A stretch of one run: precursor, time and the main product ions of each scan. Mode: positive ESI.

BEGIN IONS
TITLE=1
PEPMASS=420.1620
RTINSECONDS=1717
313.0543 999
392.0063 731
302.0826 639
226.0636 398
403.0335 397
314.1296 217
401.0419 214
401.9514 194
361.0180 178
167.0278 178
149.0266 164
274.8855 163
327.0662 150
393.1589 150
418.0565 134
239.0827 120
303.1183 118
360.0520 114
127.0101 114
226.9688 112
374.8866 106
107.0385 93
374.0582 91
383.0021 90
340.3441 86
400.1444 77
328.1331 70
375.9209 67
384.7184 67
336.2539 65
300.9888 64
353.0155 60
355.0829 59
274.2107 58
292.9749 58
404.0340 56
END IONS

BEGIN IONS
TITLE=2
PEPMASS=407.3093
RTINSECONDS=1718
360.1597 999
361.1974 262
362.2777 35
END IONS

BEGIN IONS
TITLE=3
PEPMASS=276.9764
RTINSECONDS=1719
216.9925 999
259.0359 169
198.9682 105
215.0613 72
191.0209 51
135.1137 23
149.0897 23
END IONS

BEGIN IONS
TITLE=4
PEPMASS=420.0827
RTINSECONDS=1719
313.0358 999
391.9638 549
301.9750 526
226.1182 344
402.9014 322
400.9567 224
314.1402 201
274.6935 185
360.8564 184
418.1260 156
393.0264 155
341.1205 134
166.9685 129
148.9002 127
382.8972 118
303.0470 114
327.0948 108
401.9566 107
227.0224 103
374.3669 100
127.0928 83
359.8538 83
107.0505 77
340.0239 75
373.1137 68
372.0309 64
238.9515 63
399.9276 58
292.9203 53
336.0946 52
171.0845 51
376.0997 50
301.3498 50
191.0606 48
359.0589 44
285.0869 44
END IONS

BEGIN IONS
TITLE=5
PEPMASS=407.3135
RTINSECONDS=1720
360.1002 999
361.1552 273
362.2187 33
405.2513 27
388.8272 21
END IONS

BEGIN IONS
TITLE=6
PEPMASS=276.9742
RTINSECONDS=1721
217.0353 999
199.0537 103
214.7763 91
242.2993 57
258.0228 29
END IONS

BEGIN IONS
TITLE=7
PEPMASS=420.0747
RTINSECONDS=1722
313.0438 999
391.9356 743
302.0310 650
225.9896 417
401.0083 268
402.9157 256
314.0973 205
360.8990 192
401.8326 163
303.0531 159
149.0622 149
326.9765 145
393.0532 135
126.9793 122
418.2466 115
399.9353 109
359.8058 107
167.0790 104
275.0602 102
383.0715 102
374.8713 95
340.2872 89
107.0902 88
239.1209 87
336.0794 83
374.1382 83
384.8883 78
341.1751 72
384.0408 71
404.0289 69
358.9040 69
327.9692 54
371.8658 53
227.0496 45
318.2751 42
301.2513 42
END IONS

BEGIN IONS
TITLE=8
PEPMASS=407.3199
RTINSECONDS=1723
360.1937 999
361.1901 231
362.1549 32
END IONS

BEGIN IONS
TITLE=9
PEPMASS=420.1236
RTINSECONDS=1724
313.0482 999
392.0187 757
302.0148 751
226.0630 411
402.9830 379
400.9981 356
314.1212 319
360.9955 254
418.1032 243
166.9629 240
303.0275 205
382.9977 203
393.1375 201
238.9969 177
327.0367 173
401.9221 171
149.0328 155
127.0508 151
385.0628 151
336.2004 134
107.0276 126
339.9612 120
359.9795 114
340.9333 111
374.9248 103
275.0934 98
327.8778 94
301.0702 93
227.0112 92
376.0637 87
400.1588 81
359.0915 77
404.0776 73
293.0360 66
285.0926 62
373.9759 60
END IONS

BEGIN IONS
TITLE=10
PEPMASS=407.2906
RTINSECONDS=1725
360.2216 999
361.1371 221
362.1626 33
388.9787 23
END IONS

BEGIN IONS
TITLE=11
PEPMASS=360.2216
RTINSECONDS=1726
319.0177 999
343.1260 573
318.1286 276
342.2038 221
185.0251 207
313.3681 200
304.8870 107
END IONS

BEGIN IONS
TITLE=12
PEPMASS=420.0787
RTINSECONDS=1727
312.9565 999
392.0451 759
302.0727 662
225.9356 390
402.9470 310
400.9366 285
361.0239 244
149.0176 237
166.9127 200
314.0076 194
340.2264 191
392.9863 191
327.0727 180
418.0081 177
402.1253 170
275.0757 162
127.0050 137
360.0453 133
302.9687 131
383.0201 121
107.0833 113
239.0888 111
301.0619 100
382.3116 92
403.9577 89
336.2890 87
385.1060 85
341.1065 83
227.0719 72
372.9700 70
374.8661 70
328.0244 66
376.0663 66
293.0812 65
400.0065 59
374.0067 59
END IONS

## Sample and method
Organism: Natronocalculus amylovorans
Mass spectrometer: LTQ XL
Setting: hypersaline lake isolate
Material: archaeal biomass lipid extract
Study: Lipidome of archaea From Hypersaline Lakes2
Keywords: amylolytic natronoarchaea, sulfur-respiring haloarchaea, hypersaline lakes, lipids, archaea
